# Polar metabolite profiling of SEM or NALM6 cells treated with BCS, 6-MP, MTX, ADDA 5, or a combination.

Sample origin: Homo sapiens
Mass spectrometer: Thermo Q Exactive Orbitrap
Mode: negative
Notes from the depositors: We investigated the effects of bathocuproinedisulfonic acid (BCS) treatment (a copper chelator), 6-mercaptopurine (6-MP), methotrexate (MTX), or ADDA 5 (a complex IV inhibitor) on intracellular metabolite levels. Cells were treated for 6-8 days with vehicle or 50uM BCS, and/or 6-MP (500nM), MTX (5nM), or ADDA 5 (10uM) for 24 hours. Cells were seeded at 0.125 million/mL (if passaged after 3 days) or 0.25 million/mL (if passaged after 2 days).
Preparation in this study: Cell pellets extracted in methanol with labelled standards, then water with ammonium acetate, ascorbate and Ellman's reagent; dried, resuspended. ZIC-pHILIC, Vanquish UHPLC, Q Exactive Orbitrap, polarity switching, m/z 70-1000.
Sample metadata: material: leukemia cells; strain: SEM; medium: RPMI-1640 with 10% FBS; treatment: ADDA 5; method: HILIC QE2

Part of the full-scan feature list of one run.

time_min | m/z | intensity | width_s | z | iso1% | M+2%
0.74 | 106.042 | 3.9e6 | 17 | - | - | -
1.14 | 106.042 | 4.2e6 | 14 | - | - | -
1.36 | 106.042 | 5.6e6 | 8 | 1 | 5 | 1
1.86 | 255.233 | 8.1e6 | 9 | 1 | 17 | 1
1.86 | 283.264 | 4.9e6 | 10 | 1 | 20 | 1
1.96 | 379.006 | 4.2e8 | 4 | 1 | 18 | 8
1.96 | 226.018 | 1.5e8 | 4 | 1 | 10 | 4
1.96 | 422.996 | 1.5e8 | 5 | 1 | 19 | 8
1.96 | 153.998 | 1.2e8 | 6 | 1 | 7 | 4
1.96 | 333.013 | 5.7e7 | 4 | 1 | 16 | 22
1.96 | 306.985 | 5.0e7 | 4 | 1 | 12 | 8
1.96 | 847.004 | 4.6e7 | 4 | 1 | 37 | 25
1.96 | 242.013 | 2.3e7 | 4 | 1 | 10 | 5
1.96 | 547.962 | 2.1e7 | 3 | 1 | 25 | 43
1.96 | 350.975 | 1.5e7 | 8 | 1 | 14 | 9
1.96 | 332.006 | 1.2e7 | 4 | - | - | -
1.96 | 293.176 | 1.1e7 | 4 | 1 | 20 | 2
1.96 | 349.009 | 9.5e6 | 4 | 1 | 16 | 11
1.96 | 364.986 | 7.8e6 | 4 | 1 | 17 | 8
1.96 | 274.003 | 6.0e6 | 3 | 1 | 11 | 3
1.96 | 347.034 | 5.8e6 | 4 | 1 | 16 | 5
1.96 | 152.990 | 5.6e6 | 6 | - | - | -
1.96 | 265.029 | 5.2e6 | 4 | 1 | 11 | 7
1.96 | 275.979 | 5.1e6 | 4 | - | - | -
1.96 | 309.171 | 5.1e6 | 4 | 1 | 15 | 13
1.96 | 276.987 | 4.9e6 | 4 | 1 | 9 | 10
2.11 | 106.042 | 8.2e6 | 25 | 1 | 5 | -
2.16 | 379.007 | 4.9e7 | 9 | 1 | 17 | 8
2.16 | 226.019 | 1.9e7 | 9 | 1 | 10 | 4
2.16 | 333.014 | 6.8e6 | 9 | 1 | 15 | 17
2.16 | 306.985 | 5.7e6 | 10 | 1 | 12 | 9
2.16 | 192.050 | 4.3e6 | 12 | 1 | 10 | 5
2.18 | 242.177 | 6.6e6 | 8 | 1 | 13 | -
2.23 | 302.061 | 7.1e6 | 10 | 1 | 13 | 4
2.23 | 346.051 | 6.8e6 | 11 | 1 | 16 | 4
2.35 | 178.993 | 9.6e6 | 6 | 1 | 8 | 5
2.35 | 148.995 | 7.2e6 | 6 | - | - | -
2.38 | 155.987 | 1.5e7 | 9 | 1 | 7 | 32
2.38 | 165.068 | 1.4e7 | 15 | - | - | -
2.38 | 161.037 | 4.5e6 | 10 | 1 | 8 | -
2.40 | 237.052 | 7.2e6 | 3 | 1 | 10 | -
2.45 | 135.058 | 2.0e8 | 15 | 1 | 8 | -
2.45 | 121.042 | 1.4e7 | 15 | 1 | 5 | -
2.45 | 237.052 | 1.4e7 | 3 | 1 | 11 | 1
2.45 | 149.037 | 8.1e6 | 15 | 1 | 8 | -
2.45 | 422.996 | 4.7e6 | 3 | 1 | 16 | 10
2.55 | 379.007 | 1.2e7 | 3 | 1 | 17 | 9
2.55 | 381.981 | 8.2e6 | 3 | 1 | 13 | 8
2.55 | 237.052 | 8.1e6 | 3 | 1 | 11 | 1
2.55 | 182.988 | 7.2e6 | 6 | 1 | 7 | 4
2.55 | 151.052 | 5.7e6 | 13 | 1 | 7 | -
2.55 | 226.018 | 4.7e6 | 3 | 1 | 11 | 3
2.67 | 237.052 | 3.8e6 | 6 | - | - | -
2.75 | 178.993 | 2.1e7 | 4 | 1 | 8 | 4
2.75 | 193.008 | 6.0e6 | 4 | - | - | -
2.75 | 237.052 | 4.0e6 | 3 | 1 | 10 | -
3.00 | 178.993 | 2.1e7 | 6 | 1 | 8 | 4
3.00 | 193.008 | 6.3e6 | 6 | 1 | 9 | -
3.02 | 148.995 | 1.8e7 | 13 | 1 | 7 | 4
3.02 | 106.042 | 7.4e6 | 34 | - | - | -
3.02 | 458.909 | 6.3e6 | 3 | 1 | 17 | 17
3.02 | 397.947 | 4.4e6 | 3 | 1 | 14 | 10
3.02 | 121.001 | 4.3e6 | 12 | - | - | -
3.02 | 222.982 | 4.1e6 | 5 | 1 | 9 | 6
3.19 | 458.909 | 2.5e7 | 3 | 1 | 17 | 17
3.19 | 397.947 | 3.9e6 | 3 | 1 | 15 | 13
3.27 | 410.960 | 1.3e7 | 3 | 1 | 17 | 8
3.27 | 381.970 | 1.3e7 | 3 | 1 | 15 | 8
3.27 | 365.975 | 9.6e6 | 3 | 1 | 12 | 8
3.32 | 410.960 | 2.0e7 | 5 | - | - | -
3.32 | 381.970 | 1.5e7 | 5 | 1 | 15 | 8
3.49 | 458.909 | 2.6e7 | 4 | 1 | 17 | 16
3.49 | 365.975 | 2.5e7 | 6 | 1 | 14 | 9
3.49 | 381.970 | 1.6e7 | 4 | 1 | 14 | 7
3.49 | 338.958 | 1.3e7 | 4 | 1 | 12 | 13
3.49 | 126.970 | 9.6e6 | 6 | - | - | -
3.49 | 135.058 | 6.5e6 | 9 | - | - | -
3.49 | 122.992 | 5.7e6 | 9 | - | - | -
3.49 | 167.995 | 5.0e6 | 9 | 1 | 6 | -
3.59 | 426.937 | 1.3e8 | 3 | 1 | 18 | 13
3.59 | 458.909 | 2.1e7 | 3 | 1 | 17 | 18
3.59 | 365.975 | 1.7e7 | 3 | 1 | 15 | 9
3.59 | 292.964 | 1.5e7 | 3 | 1 | 13 | 13
3.59 | 338.958 | 1.4e7 | 3 | 1 | 12 | 11
3.59 | 381.970 | 7.4e6 | 3 | 1 | 17 | 9
3.59 | 138.987 | 6.4e6 | 4 | - | - | -
3.59 | 135.058 | 6.3e6 | 7 | - | - | -
3.64 | 129.021 | 1.7e7 | 12 | 1 | 6 | -
3.66 | 365.975 | 1.5e7 | 3 | 1 | 14 | 9
3.66 | 428.932 | 1.4e7 | 3 | 1 | 13 | 1
3.66 | 381.970 | 5.8e6 | 3 | 1 | 14 | -
3.66 | 338.958 | 1.0e7 | 3 | 1 | 10 | 12
3.71 | 228.951 | 6.8e6 | 6 | - | - | -
3.73 | 350.975 | 5.1e6 | 7 | - | - | -
3.78 | 154.964 | 3.8e7 | 6 | 1 | 8 | 10
3.78 | 126.970 | 1.9e7 | 6 | 1 | 5 | 10
3.78 | 338.957 | 1.2e7 | 7 | - | - | -
3.78 | 276.987 | 9.0e6 | 6 | - | - | -
3.86 | 106.042 | 6.4e6 | 4 | - | - | -
3.86 | 129.021 | 5.8e6 | 13 | - | - | -
3.88 | 350.975 | 2.4e7 | 3 | 1 | 15 | 8
3.88 | 153.994 | 7.4e6 | 9 | - | - | -
3.90 | 426.937 | 1.4e8 | 3 | 1 | 18 | 12
3.90 | 292.964 | 1.3e7 | 10 | - | - | -
3.90 | 338.958 | 1.0e7 | 3 | - | - | -
3.90 | 458.909 | 9.4e6 | 3 | - | - | -
3.90 | 365.975 | 7.2e6 | 3 | - | - | -
3.90 | 142.964 | 4.2e6 | 23 | - | - | -
3.93 | 122.992 | 3.3e7 | 9 | - | - | -
3.93 | 139.991 | 8.1e6 | 7 | - | - | -
3.95 | 276.988 | 2.0e7 | 6 | - | - | -
3.95 | 338.958 | 1.0e7 | 6 | - | - | -
3.95 | 396.970 | 8.8e6 | 10 | - | - | -
3.95 | 245.972 | 4.3e6 | 6 | - | - | -
3.97 | 394.944 | 3.9e6 | 7 | - | - | -
3.98 | 123.058 | 4.0e6 | 22 | - | - | -
4.00 | 396.960 | 8.0e7 | 6 | - | - | -
4.00 | 229.959 | 5.1e6 | 6 | 1 | 9 | -
4.00 | 184.962 | 7.9e7 | 26 | 1 | 6 | 9
4.00 | 350.975 | 4.3e7 | 4 | 1 | 13 | 9
4.00 | 178.993 | 8.4e6 | 13 | - | - | -
4.00 | 153.994 | 7.5e6 | 10 | 1 | 12 | 6
4.00 | 153.068 | 4.6e6 | 13 | - | - | -
4.02 | 228.951 | 8.6e6 | 27 | - | - | -
4.07 | 395.968 | 1.6e8 | 3 | - | - | -
4.07 | 276.988 | 1.5e7 | 3 | - | - | -
4.07 | 394.992 | 6.2e6 | 3 | - | - | -
4.10 | 213.982 | 3.8e6 | 7 | - | - | -
4.12 | 790.941 | 6.6e7 | 6 | 1 | 34 | 24
4.12 | 276.988 | 2.6e7 | 3 | 1 | 10 | -
4.12 | 428.932 | 1.0e7 | 3 | - | - | -
4.12 | 257.993 | 9.8e6 | 6 | - | - | -
4.12 | 245.972 | 9.4e6 | 3 | - | - | -
4.12 | 338.958 | 7.5e6 | 3 | - | - | -
4.12 | 138.003 | 6.3e6 | 6 | - | - | -
4.12 | 458.909 | 4.0e6 | 3 | - | - | -
4.22 | 153.994 | 6.0e6 | 4 | - | - | -
4.22 | 106.042 | 4.2e6 | 6 | - | - | -
4.27 | 426.937 | 8.0e7 | 4 | 1 | 16 | -
4.27 | 338.958 | 6.8e6 | 3 | 1 | 14 | -
4.27 | 257.873 | 5.5e6 | 10 | - | - | -
4.27 | 277.943 | 5.3e6 | 2 | - | - | -
4.28 | 245.972 | 1.1e7 | 3 | - | - | -
4.28 | 641.945 | 4.1e6 | 6 | - | - | -
4.29 | 139.991 | 1.8e7 | 22 | - | - | -
4.29 | 155.994 | 8.7e6 | 6 | - | - | -
4.29 | 153.994 | 6.8e6 | 6 | - | - | -
4.29 | 213.982 | 6.4e6 | 6 | - | - | -
4.29 | 182.010 | 4.7e6 | 6 | - | - | -
4.31 | 258.093 | 6.0e6 | 7 | - | - | -
4.39 | 351.979 | 9.9e6 | 9 | - | - | -
4.39 | 258.088 | 6.0e6 | 6 | 1 | 15 | -
4.41 | 257.993 | 1.5e7 | 5 | - | - | -
4.41 | 124.995 | 1.1e7 | 54 | - | - | -
4.45 | 428.932 | 1.2e7 | 3 | 1 | 17 | -
4.45 | 394.987 | 7.2e6 | 10 | - | - | -
4.45 | 394.759 | 4.0e6 | 3 | - | - | -
4.46 | 203.995 | 7.0e6 | 54 | - | - | -
4.48 | 199.011 | 2.0e7 | 52 | - | - | -
4.48 | 245.972 | 1.6e7 | 3 | - | - | -
4.48 | 168.985 | 9.8e6 | 54 | - | - | -
4.48 | 382.966 | 5.2e6 | 7 | - | - | -
4.48 | 232.993 | 3.9e6 | 15 | - | - | -
4.50 | 258.089 | 6.6e6 | 3 | - | - | -
4.51 | 200.018 | 2.4e7 | 52 | - | - | -
4.51 | 138.003 | 9.1e6 | 9 | - | - | -
4.51 | 212.985 | 8.6e6 | 19 | - | - | -
4.51 | 258.000 | 6.9e6 | 22 | - | - | -
4.51 | 185.970 | 4.7e6 | 72 | - | - | -
4.51 | 112.988 | 3.8e6 | 41 | - | - | -
4.53 | 217.987 | 1.1e7 | 52 | 1 | 14 | -
4.53 | 216.979 | 1.0e7 | 51 | - | - | -
4.53 | 135.987 | 8.0e6 | 27 | - | - | -
4.53 | 257.871 | 7.8e6 | 7 | - | - | -
4.53 | 189.993 | 5.7e6 | 19 | - | - | -
4.53 | 258.095 | 5.2e6 | 4 | - | - | -
4.53 | 214.988 | 4.9e6 | 19 | - | - | -
4.53 | 625.951 | 4.7e6 | 5 | - | - | -
4.55 | 110.992 | 6.7e7 | 41 | 1 | 7 | -
4.55 | 139.991 | 2.3e7 | 33 | - | - | -
4.55 | 107.992 | 9.3e6 | 75 | - | - | -
4.55 | 87.885 | 5.3e6 | 6 | - | - | -
4.58 | 258.978 | 1.7e7 | 7 | - | - | -
4.58 | 196.980 | 1.2e7 | 13 | - | - | -
4.58 | 351.979 | 9.3e6 | 5 | 1 | 15 | -
4.58 | 153.994 | 8.7e6 | 6 | - | - | -
4.58 | 193.008 | 7.6e6 | 48 | - | - | -
4.58 | 181.993 | 7.3e6 | 46 | - | - | -
4.58 | 106.997 | 5.6e6 | 10 | - | - | -
4.58 | 94.996 | 4.2e6 | 14 | - | - | -
4.58 | 123.996 | 3.7e6 | 39 | - | - | -
4.63 | 245.972 | 1.0e7 | 3 | - | - | -
4.65 | 350.975 | 7.4e7 | 3 | - | - | -
4.65 | 205.987 | 2.4e7 | 27 | - | - | -
4.65 | 793.940 | 1.0e7 | 6 | - | - | -
4.65 | 153.994 | 8.3e6 | 6 | - | - | -
4.65 | 352.971 | 7.2e6 | 3 | - | - | -
4.65 | 226.010 | 4.8e6 | 6 | - | - | -
4.68 | 306.985 | 6.5e8 | 5 | 1 | 13 | 9
4.68 | 276.987 | 4.6e7 | 3 | 1 | 10 | -
4.68 | 397.963 | 2.0e7 | 5 | - | - | -
4.68 | 245.982 | 1.5e7 | 6 | - | - | -
4.68 | 394.992 | 1.1e7 | 6 | - | - | -
4.68 | 394.944 | 1.0e7 | 3 | - | - | -
4.68 | 245.972 | 9.5e6 | 3 | - | - | -
4.68 | 228.979 | 7.5e6 | 6 | - | - | -
4.68 | 304.978 | 6.8e6 | 6 | - | - | -
4.68 | 261.996 | 5.7e6 | 3 | - | - | -
4.72 | 174.985 | 6.4e6 | 4 | - | - | -
4.74 | 259.979 | 3.2e8 | 3 | - | - | -
4.75 | 276.987 | 4.5e7 | 7 | 1 | 11 | 2
4.75 | 227.005 | 1.7e7 | 19 | - | - | -
4.75 | 230.982 | 9.3e6 | 10 | - | - | -
4.75 | 394.987 | 8.3e6 | 12 | - | - | -
4.75 | 258.089 | 7.6e6 | 5 | - | - | -
4.75 | 258.000 | 7.2e6 | 19 | - | - | -
4.75 | 151.982 | 5.9e6 | 38 | - | - | -
4.75 | 794.938 | 5.7e6 | 6 | - | - | -
4.75 | 277.975 | 4.7e6 | 19 | - | - | -
4.75 | 262.988 | 4.6e6 | 10 | - | - | -
4.75 | 292.965 | 4.3e6 | 6 | - | - | -
4.77 | 171.016 | 6.9e6 | 23 | - | - | -
4.77 | 189.993 | 5.2e6 | 22 | - | - | -
4.79 | 394.965 | 1.7e9 | 6 | - | - | -
4.79 | 396.960 | 1.8e8 | 6 | - | - | -
4.79 | 307.989 | 8.9e7 | 9 | - | - | -
4.79 | 309.984 | 7.1e6 | 10 | - | - | -
4.79 | 306.967 | 4.8e6 | 9 | - | - | -
4.80 | 138.021 | 3.7e7 | 51 | - | - | -
4.80 | 213.992 | 2.6e7 | 23 | 1 | 13 | 8
4.80 | 245.972 | 1.5e7 | 3 | - | - | -
4.80 | 124.000 | 1.0e7 | 13 | - | - | -
4.80 | 201.993 | 1.0e7 | 17 | - | - | -
4.80 | 138.003 | 9.7e6 | 9 | - | - | -
4.80 | 257.871 | 8.2e6 | 8 | 1 | 13 | -
4.80 | 277.943 | 7.8e6 | 6 | - | - | -
4.80 | 175.011 | 6.8e6 | 17 | - | - | -
4.80 | 162.003 | 5.6e6 | 23 | - | - | -
4.80 | 625.950 | 4.9e6 | 4 | - | - | -
4.80 | 201.002 | 4.6e6 | 45 | - | - | -
4.80 | 214.988 | 4.4e6 | 23 | - | - | -
4.80 | 278.983 | 4.2e6 | 7 | - | - | -
4.80 | 364.991 | 4.1e6 | 6 | - | - | -
4.80 | 134.008 | 3.9e6 | 51 | - | - | -
4.80 | 641.945 | 3.9e6 | 7 | - | - | -
4.84 | 350.975 | 7.2e7 | 4 | 1 | 13 | 9
4.84 | 230.990 | 3.2e7 | 19 | - | - | -
4.84 | 184.962 | 1.5e7 | 7 | - | - | -
4.84 | 199.983 | 6.6e6 | 54 | - | - | -
4.84 | 94.996 | 4.8e6 | 7 | - | - | -
4.84 | 256.974 | 4.5e6 | 10 | - | - | -
4.87 | 213.982 | 1.0e7 | 6 | - | - | -
4.87 | 153.994 | 9.7e6 | 6 | - | - | -
4.87 | 182.010 | 5.7e6 | 9 | - | - | -
4.87 | 258.008 | 3.8e6 | 5 | - | - | -
4.92 | 394.965 | 1.8e9 | 9 | 1 | 17 | 10
4.92 | 153.998 | 3.4e8 | 52 | 1 | 7 | 4
4.92 | 229.987 | 2.7e8 | 19 | - | - | -
4.92 | 790.941 | 1.9e8 | 6 | 1 | 34 | 22
4.92 | 110.992 | 6.6e7 | 13 | - | - | -
4.92 | 273.976 | 5.9e7 | 19 | 1 | 13 | 8
4.92 | 260.980 | 2.9e7 | 23 | - | - | -
4.92 | 231.983 | 2.6e7 | 19 | - | - | -
4.92 | 212.985 | 9.8e6 | 16 | - | - | -
4.92 | 228.979 | 9.0e6 | 5 | - | - | -
4.92 | 87.885 | 8.6e6 | 6 | - | - | -
4.92 | 204.979 | 7.7e6 | 46 | - | - | -
4.92 | 226.009 | 5.2e6 | 18 | - | - | -
4.92 | 256.974 | 4.5e6 | 13 | - | - | -
4.92 | 301.011 | 3.9e6 | 9 | - | - | -
4.92 | 395.171 | 3.8e6 | 6 | - | - | -
4.94 | 257.981 | 2.8e9 | 13 | 1 | 14 | 11
4.94 | 306.985 | 5.8e8 | 9 | - | - | -
4.94 | 308.981 | 5.4e7 | 9 | - | - | -
4.94 | 303.975 | 5.2e7 | 9 | 1 | 15 | 7
4.94 | 275.979 | 4.6e7 | 25 | - | - | -
4.94 | 276.987 | 4.1e7 | 5 | 1 | 9 | 9
4.94 | 260.992 | 3.2e7 | 9 | 1 | 16 | -
4.94 | 232.974 | 2.7e7 | 19 | - | - | -
4.94 | 231.990 | 2.5e7 | 19 | - | - | -
4.94 | 261.980 | 2.2e7 | 9 | - | - | -
4.94 | 233.982 | 2.0e7 | 9 | 1 | 11 | -
4.94 | 242.982 | 1.8e7 | 19 | 1 | 13 | -
4.94 | 140.983 | 1.6e7 | 54 | - | - | -
4.94 | 245.982 | 1.6e7 | 9 | 1 | 15 | 13
4.94 | 228.013 | 1.2e7 | 23 | - | - | -
4.94 | 308.990 | 7.3e6 | 9 | 1 | 14 | 14
4.94 | 244.974 | 7.2e6 | 9 | - | - | -
4.94 | 215.995 | 6.1e6 | 52 | - | - | -
4.96 | 625.950 | 5.1e6 | 8 | - | - | -
4.96 | 492.932 | 4.0e6 | 7 | - | - | -
4.97 | 139.991 | 2.1e7 | 29 | - | - | -
4.99 | 153.994 | 8.1e6 | 6 | - | - | -
4.99 | 106.997 | 5.6e6 | 13 | - | - | -
5.01 | 394.757 | 4.3e6 | 5 | - | - | -
5.01 | 197.987 | 1.4e8 | 55 | 1 | 7 | -
5.01 | 229.959 | 4.7e6 | 4 | - | - | -
5.06 | 276.988 | 5.0e7 | 4 | 1 | 8 | 8
5.06 | 396.970 | 2.2e7 | 4 | - | - | -
5.06 | 258.092 | 8.4e6 | 10 | 1 | 12 | 11
5.09 | 350.975 | 7.8e7 | 13 | - | - | -
5.09 | 153.994 | 8.3e6 | 4 | - | - | -
5.09 | 475.003 | 4.5e6 | 6 | - | - | -
5.13 | 261.217 | 4.0e6 | 4 | - | - | -
5.16 | 245.982 | 1.7e7 | 3 | 1 | 15 | 6
5.16 | 394.938 | 1.1e7 | 4 | - | - | -
5.16 | 87.885 | 9.9e6 | 6 | - | - | -
5.16 | 212.985 | 8.7e6 | 6 | - | - | -
5.16 | 228.979 | 7.3e6 | 3 | - | - | -
5.16 | 257.873 | 7.1e6 | 4 | - | - | -
5.16 | 124.000 | 6.0e6 | 7 | - | - | -
5.16 | 277.990 | 4.9e6 | 4 | - | - | -
5.18 | 350.975 | 7.8e7 | 3 | 1 | 14 | -
5.23 | 352.971 | 7.4e6 | 4 | - | - | -
5.26 | 394.965 | 2.0e9 | 3 | 1 | 17 | 11
5.26 | 306.985 | 7.5e8 | 3 | 1 | 12 | 9
5.26 | 790.941 | 2.6e8 | 6 | - | - | -
5.26 | 259.977 | 1.9e8 | 4 | - | - | -
5.26 | 276.987 | 5.6e7 | 3 | 1 | 10 | 9
5.26 | 303.975 | 4.2e7 | 3 | 1 | 14 | 3
5.26 | 260.991 | 3.7e7 | 3 | 1 | 19 | 8
5.26 | 232.974 | 2.2e7 | 3 | - | - | -
5.26 | 231.990 | 2.1e7 | 3 | - | - | -
5.26 | 261.980 | 1.8e7 | 3 | - | - | -
5.26 | 227.005 | 1.5e7 | 3 | - | - | -
5.26 | 233.982 | 1.5e7 | 3 | 1 | 14 | -
5.26 | 242.982 | 1.4e7 | 4 | - | - | -
5.26 | 245.982 | 1.2e7 | 3 | - | - | -
5.26 | 228.013 | 1.0e7 | 4 | 1 | 16 | -
5.26 | 257.970 | 9.6e6 | 6 | - | - | -
5.26 | 230.982 | 7.8e6 | 3 | - | - | -
5.26 | 228.979 | 7.6e6 | 4 | - | - | -
5.26 | 274.980 | 6.8e6 | 3 | - | - | -
5.26 | 244.974 | 6.4e6 | 3 | - | - | -
5.26 | 245.972 | 5.5e6 | 4 | - | - | -
5.26 | 394.757 | 5.0e6 | 4 | - | - | -
5.26 | 257.963 | 4.4e6 | 3 | - | - | -
5.26 | 277.943 | 4.3e6 | 6 | - | - | -
5.26 | 256.974 | 3.9e6 | 4 | - | - | -
5.26 | 426.937 | 3.9e6 | 4 | 1 | 21 | -
5.28 | 395.953 | 5.8e6 | 6 | - | - | -
5.28 | 301.011 | 3.8e6 | 5 | 1 | 14 | 8
5.31 | 94.996 | 4.6e6 | 9 | - | - | -
5.33 | 152.990 | 1.8e8 | 6 | 1 | 5 | 5
5.33 | 169.993 | 1.1e8 | 7 | 1 | 7 | 4
5.33 | 350.975 | 8.1e7 | 6 | - | - | -
5.33 | 122.992 | 5.4e7 | 6 | 1 | 6 | -
5.35 | 258.978 | 1.4e7 | 3 | - | - | -
5.37 | 257.981 | 2.4e9 | 6 | 1 | 13 | 9
5.37 | 394.965 | 1.8e9 | 3 | 1 | 16 | 8
5.37 | 229.987 | 2.2e8 | 6 | 1 | 12 | 10
5.37 | 273.976 | 4.7e7 | 6 | 1 | 15 | 9
5.37 | 303.974 | 4.7e7 | 3 | 1 | 10 | 9
5.37 | 275.979 | 3.5e7 | 6 | - | - | -
5.37 | 261.981 | 2.0e7 | 3 | - | - | -
5.37 | 227.005 | 1.4e7 | 6 | - | - | -
5.37 | 230.982 | 7.1e6 | 5 | - | - | -
5.37 | 244.974 | 7.0e6 | 6 | - | - | -
5.38 | 306.985 | 7.1e8 | 3 | 1 | 12 | 9
5.38 | 276.987 | 5.4e7 | 3 | - | - | -
5.38 | 260.992 | 3.6e7 | 3 | - | - | -
5.38 | 232.974 | 2.8e7 | 4 | 1 | 2 | 7
5.38 | 233.982 | 2.0e7 | 4 | 1 | 12 | -
5.38 | 260.987 | 1.8e7 | 29 | - | - | -
5.38 | 242.982 | 1.8e7 | 6 | 1 | 9 | -
5.38 | 245.982 | 1.6e7 | 3 | 1 | 9 | 3
5.38 | 228.013 | 1.2e7 | 6 | - | - | -
5.38 | 245.972 | 5.1e6 | 3 | - | - | -
5.40 | 350.975 | 3.9e7 | 3 | - | - | -
5.43 | 306.985 | 7.3e8 | 6 | 1 | 12 | 1
5.43 | 277.990 | 7.4e6 | 4 | - | - | -
5.43 | 278.984 | 4.7e6 | 4 | - | - | -
5.43 | 257.876 | 4.0e6 | 8 | - | - | -
5.45 | 138.987 | 3.8e8 | 80 | - | - | -
5.45 | 153.998 | 3.7e8 | 13 | 1 | 7 | 5
5.45 | 110.992 | 6.5e7 | 16 | - | - | -
5.45 | 138.021 | 3.4e7 | 16 | 1 | 9 | -
5.45 | 260.980 | 3.2e7 | 5 | - | - | -
5.45 | 213.992 | 2.6e7 | 9 | - | - | -
5.45 | 200.018 | 2.5e7 | 15 | 1 | 10 | -
5.45 | 205.987 | 2.4e7 | 9 | - | - | -
5.45 | 258.978 | 2.0e7 | 4 | - | - | -
5.45 | 199.011 | 1.9e7 | 16 | 1 | 12 | -
5.45 | 201.993 | 1.1e7 | 10 | - | - | -
5.45 | 124.995 | 1.1e7 | 7 | - | - | -
5.45 | 217.987 | 1.0e7 | 13 | - | - | -
5.45 | 216.979 | 9.9e6 | 23 | - | - | -
5.45 | 172.024 | 9.8e6 | 17 | - | - | -
5.45 | 230.982 | 9.3e6 | 5 | - | - | -
5.45 | 204.979 | 9.3e6 | 12 | - | - | -
5.45 | 124.000 | 8.9e6 | 7 | - | - | -
5.45 | 135.987 | 7.5e6 | 12 | - | - | -
5.45 | 171.016 | 6.5e6 | 23 | - | - | -
5.45 | 138.003 | 6.5e6 | 6 | - | - | -
5.45 | 203.995 | 6.4e6 | 15 | - | - | -
5.45 | 275.972 | 5.8e6 | 4 | - | - | -
5.45 | 175.011 | 5.7e6 | 12 | - | - | -
5.45 | 214.987 | 4.4e6 | 6 | - | - | -
5.45 | 188.985 | 4.2e6 | 6 | - | - | -
5.45 | 98.743 | 4.1e6 | 13 | - | - | -
